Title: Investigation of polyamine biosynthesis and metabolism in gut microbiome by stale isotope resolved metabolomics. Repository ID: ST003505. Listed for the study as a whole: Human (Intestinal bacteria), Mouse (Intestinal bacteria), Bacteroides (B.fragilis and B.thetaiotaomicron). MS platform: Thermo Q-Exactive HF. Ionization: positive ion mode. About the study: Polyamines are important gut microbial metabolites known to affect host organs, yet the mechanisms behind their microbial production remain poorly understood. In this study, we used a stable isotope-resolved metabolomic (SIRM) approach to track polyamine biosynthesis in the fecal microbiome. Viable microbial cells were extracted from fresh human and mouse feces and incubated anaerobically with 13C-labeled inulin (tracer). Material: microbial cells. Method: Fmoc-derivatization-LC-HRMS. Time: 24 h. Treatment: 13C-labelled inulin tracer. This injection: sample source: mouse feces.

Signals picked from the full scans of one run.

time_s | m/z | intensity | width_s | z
1002 | 130.199 | 1.2e6 | 4 | 1
1002 | 136.021 | 1.8e6 | 20 | -
1003 | 131.157 | 1.4e6 | 1 | -
1003 | 116.053 | 1.6e6 | 37 | -
1003 | 88.076 | 5.9e5 | 30 | -
1004 | 130.119 | 1.2e6 | 4 | -
1004 | 130.164 | 3.5e6 | 18 | -
1004 | 81.070 | 2.0e6 | 16 | -
1004 | 79.055 | 1.8e6 | 8 | 1
1004 | 131.157 | 1.4e6 | 2 | -
1004 | 131.164 | 1.1e6 | 7 | -
1005 | 158.003 | 2.6e6 | 4 | -
1005 | 211.984 | 9.9e5 | 17 | -
1005 | 235.000 | 6.6e5 | 15 | -
1005 | 100.084 | 6.3e5 | 184 | -
1005 | 130.121 | 9.7e5 | 2 | -
1006 | 205.086 | 1.8e6 | 211 | -
1006 | 85.065 | 9.3e5 | 29 | -
1006 | 131.157 | 1.2e6 | 1 | -
1006 | 102.092 | 7.8e5 | 81 | -
1007 | 120.024 | 1.6e6 | 6 | -
1007 | 130.199 | 1.2e6 | 5 | 1
1007 | 99.513 | 2.7e6 | 4 | -
1007 | 224.128 | 1.0e6 | 47 | 1
1007 | 90.526 | 8.0e5 | 1 | -
1008 | 130.168 | 6.2e5 | 12 | -
1008 | 130.119 | 1.0e6 | 2 | -
1009 | 355.128 | 1.2e6 | 1 | -
1010 | 89.060 | 3.2e6 | 9 | -
1010 | 114.091 | 3.0e6 | 4 | -
1010 | 81.070 | 2.2e6 | 5 | -
1010 | 120.024 | 1.8e6 | 2 | -
1010 | 115.112 | 1.2e6 | 33 | -
1010 | 295.287 | 8.5e5 | 11 | -
1010 | 127.112 | 7.8e5 | 102 | -
1010 | 101.096 | 1.6e6 | 10 | -
1010 | 139.112 | 1.5e6 | 46 | -
1010 | 214.089 | 1.4e6 | 212 | -
1010 | 149.045 | 6.1e5 | 33 | -
1011 | 79.055 | 1.8e6 | 3 | 1
1011 | 108.053 | 1.1e6 | 54 | -
1012 | 88.113 | 3.0e6 | 28 | 1
1012 | 114.091 | 3.0e6 | 3 | -
1012 | 130.119 | 1.1e6 | 5 | -
1013 | 130.199 | 1.1e6 | 2 | -
1013 | 130.121 | 7.5e5 | 1 | -
1014 | 153.127 | 3.0e6 | 15 | 1
1014 | 143.039 | 2.4e6 | 20 | 1
1014 | 131.156 | 1.5e6 | 3 | -
1014 | 114.091 | 2.8e6 | 3 | -
1014 | 120.024 | 2.4e6 | 7 | -
1014 | 131.165 | 7.6e5 | 2 | -
1015 | 91.039 | 1.7e6 | 27 | 1
1015 | 104.050 | 3.4e6 | 2 | 1
1015 | 79.055 | 1.7e6 | 12 | -
1016 | 95.086 | 6.5e5 | 78 | -
1016 | 109.101 | 6.1e5 | 122 | -
1016 | 89.060 | 3.5e6 | 8 | -
1016 | 80.050 | 1.3e6 | 20 | -
1016 | 280.162 | 7.2e5 | 214 | -
1017 | 104.050 | 3.1e6 | 3 | -
1017 | 150.027 | 1.1e6 | 75 | -
1017 | 131.156 | 1.3e6 | 6 | -
1017 | 121.101 | 6.2e5 | 27 | -
1017 | 171.149 | 3.3e6 | 217 | -
1017 | 101.096 | 1.5e6 | 3 | -
1017 | 391.284 | 1.2e6 | 212 | 1
1017 | 130.119 | 9.3e5 | 3 | -
1018 | 114.091 | 2.7e6 | 1 | -
1018 | 130.166 | 9.9e5 | 10 | -
1018 | 130.198 | 6.7e5 | 3 | -
1019 | 120.024 | 2.8e6 | 2 | -
1019 | 373.303 | 1.5e6 | 19 | 1
1019 | 114.091 | 3.1e6 | 4 | -
1019 | 153.127 | 3.1e6 | 12 | -
1019 | 91.039 | 1.6e6 | 5 | -
1019 | 179.085 | 7.6e5 | 196 | -
1019 | 83.086 | 6.2e5 | 27 | -
1020 | 101.096 | 1.5e6 | 4 | -
1020 | 148.018 | 7.1e5 | 44 | -
1021 | 106.992 | 9.9e5 | 16 | -
1022 | 99.513 | 8.7e5 | 5 | -
1022 | 130.008 | 2.0e6 | 19 | -
1022 | 91.039 | 1.8e6 | 3 | 1
1022 | 83.086 | 6.0e5 | 13 | 1
1023 | 81.070 | 2.3e6 | 5 | -
1023 | 131.156 | 1.2e6 | 17 | -
1023 | 106.992 | 1.1e6 | 14 | -
1024 | 120.024 | 2.6e6 | 20 | -
1024 | 102.013 | 1.6e6 | 21 | -
1024 | 161.050 | 7.3e5 | 33 | -
1025 | 130.119 | 8.4e5 | 3 | -
1025 | 101.096 | 1.5e6 | 4 | -
1026 | 89.060 | 3.5e6 | 10 | -
1026 | 81.070 | 2.2e6 | 2 | -
1026 | 79.055 | 1.8e6 | 10 | -
1026 | 116.053 | 1.6e6 | 10 | -
1026 | 114.091 | 2.8e6 | 8 | -
1026 | 130.155 | 1.9e6 | 2 | -
1026 | 176.013 | 7.4e5 | 192 | -
1026 | 91.039 | 1.6e6 | 3 | -
1026 | 130.199 | 8.0e5 | 4 | -
1027 | 81.070 | 2.4e6 | 1 | -
1027 | 91.039 | 1.6e6 | 4 | -
1028 | 104.050 | 3.2e6 | 3 | -
1028 | 115.112 | 1.2e6 | 5 | -
1028 | 81.070 | 2.2e6 | 4 | -
1029 | 153.127 | 2.8e6 | 1 | -
1029 | 104.050 | 3.4e6 | 3 | 1
1029 | 111.117 | 5.1e5 | 33 | -
1030 | 130.199 | 7.3e5 | 3 | -
1030 | 130.154 | 2.2e6 | 6 | -
1031 | 149.977 | 7.6e5 | 120 | -
1032 | 114.091 | 2.8e6 | 2 | -
1032 | 91.039 | 1.7e6 | 3 | -
1032 | 136.021 | 1.9e6 | 3 | -
1032 | 99.513 | 6.9e5 | 9 | -
1032 | 153.127 | 2.9e6 | 7 | -
1032 | 98.512 | 1.9e6 | 5 | -
1032 | 102.013 | 1.2e6 | 7 | -
1033 | 104.050 | 1.8e6 | 2 | -
1033 | 89.060 | 3.4e6 | 2 | -
1034 | 81.070 | 2.2e6 | 7 | -
1034 | 101.096 | 1.4e6 | 2 | -
1034 | 130.155 | 2.1e6 | 7 | -
1034 | 115.112 | 9.8e5 | 7 | 1
1034 | 83.086 | 6.3e5 | 1 | -
1034 | 97.101 | 5.6e5 | 37 | -
1035 | 98.512 | 2.0e6 | 2 | -
1035 | 91.039 | 1.7e6 | 3 | -
1035 | 88.076 | 5.4e5 | 37 | -
1035 | 114.091 | 2.7e6 | 4 | -
1036 | 116.053 | 1.4e6 | 2 | -
1036 | 130.118 | 6.1e5 | 4 | -
1036 | 149.045 | 6.0e5 | 5 | -
1036 | 102.128 | 3.2e6 | 1 | -
1036 | 80.050 | 1.2e6 | 9 | -
1037 | 89.060 | 3.3e6 | 4 | -
1037 | 91.039 | 1.6e6 | 3 | -
1037 | 139.112 | 1.4e6 | 5 | -
1037 | 101.096 | 1.4e6 | 3 | -
1037 | 106.992 | 9.5e5 | 3 | -
1037 | 85.065 | 9.2e5 | 4 | -
1038 | 113.964 | 3.4e6 | 3 | -
1038 | 102.128 | 3.2e6 | 2 | -
1038 | 114.091 | 2.8e6 | 2 | -
1038 | 130.199 | 5.7e5 | 4 | -
1039 | 101.096 | 1.6e6 | 2 | -
1039 | 130.008 | 1.7e6 | 6 | -
1039 | 89.060 | 3.2e6 | 1 | -
1039 | 158.961 | 1.6e6 | 10 | -
1040 | 106.992 | 1.0e6 | 3 | -
1040 | 130.119 | 5.8e5 | 3 | -
1040 | 89.060 | 3.2e6 | 2 | -
1040 | 120.024 | 2.1e6 | 9 | -
1040 | 79.055 | 1.8e6 | 4 | -
1040 | 91.039 | 1.7e6 | 14 | -
1040 | 141.958 | 1.6e6 | 9 | 1
1040 | 102.013 | 1.1e6 | 6 | -
1040 | 149.045 | 5.2e5 | 3 | -
1040 | 130.123 | 5.0e5 | 10 | -
1041 | 139.112 | 1.5e6 | 7 | -
1041 | 159.065 | 7.9e5 | 208 | -
1041 | 130.199 | 5.4e5 | 4 | -
1042 | 128.951 | 1.9e6 | 10 | -
1042 | 87.081 | 8.1e5 | 59 | 1
1042 | 83.086 | 7.2e5 | 7 | -
1042 | 131.156 | 7.3e5 | 3 | -
1042 | 130.154 | 1.6e6 | 9 | -
1043 | 81.070 | 2.2e6 | 2 | -
1043 | 130.008 | 1.5e6 | 4 | -
1043 | 130.966 | 1.3e6 | 10 | -
1043 | 102.013 | 9.8e5 | 3 | -
1044 | 85.065 | 8.6e5 | 4 | -
1045 | 89.060 | 3.3e6 | 7 | -
1045 | 81.070 | 2.3e6 | 12 | -
1045 | 79.055 | 1.8e6 | 2 | -
1046 | 130.966 | 1.3e6 | 2 | -
1047 | 141.958 | 2.0e6 | 4 | 1
1048 | 130.154 | 1.5e6 | 9 | -
1048 | 131.156 | 7.1e5 | 5 | -
1048 | 120.024 | 1.8e6 | 2 | -
1048 | 106.992 | 9.0e5 | 5 | -
1049 | 130.966 | 1.6e6 | 1 | -
1049 | 79.055 | 1.8e6 | 7 | -
1049 | 130.008 | 1.4e6 | 2 | -
1050 | 116.053 | 1.6e6 | 34 | -
1050 | 130.199 | 5.1e5 | 2 | -
1050 | 120.024 | 1.9e6 | 21 | -
1050 | 101.096 | 1.6e6 | 11 | -
1050 | 102.013 | 8.6e5 | 9 | -
1051 | 143.039 | 1.1e6 | 46 | -
1051 | 148.977 | 9.6e5 | 16 | -
1051 | 87.005 | 5.7e5 | 5 | -
1051 | 130.155 | 1.5e6 | 6 | -
1052 | 128.951 | 2.9e6 | 2 | -
1052 | 130.008 | 1.4e6 | 7 | -
1052 | 87.081 | 7.8e5 | 1 | -
1052 | 149.045 | 5.8e5 | 13 | -
1053 | 129.127 | 8.5e5 | 58 | -
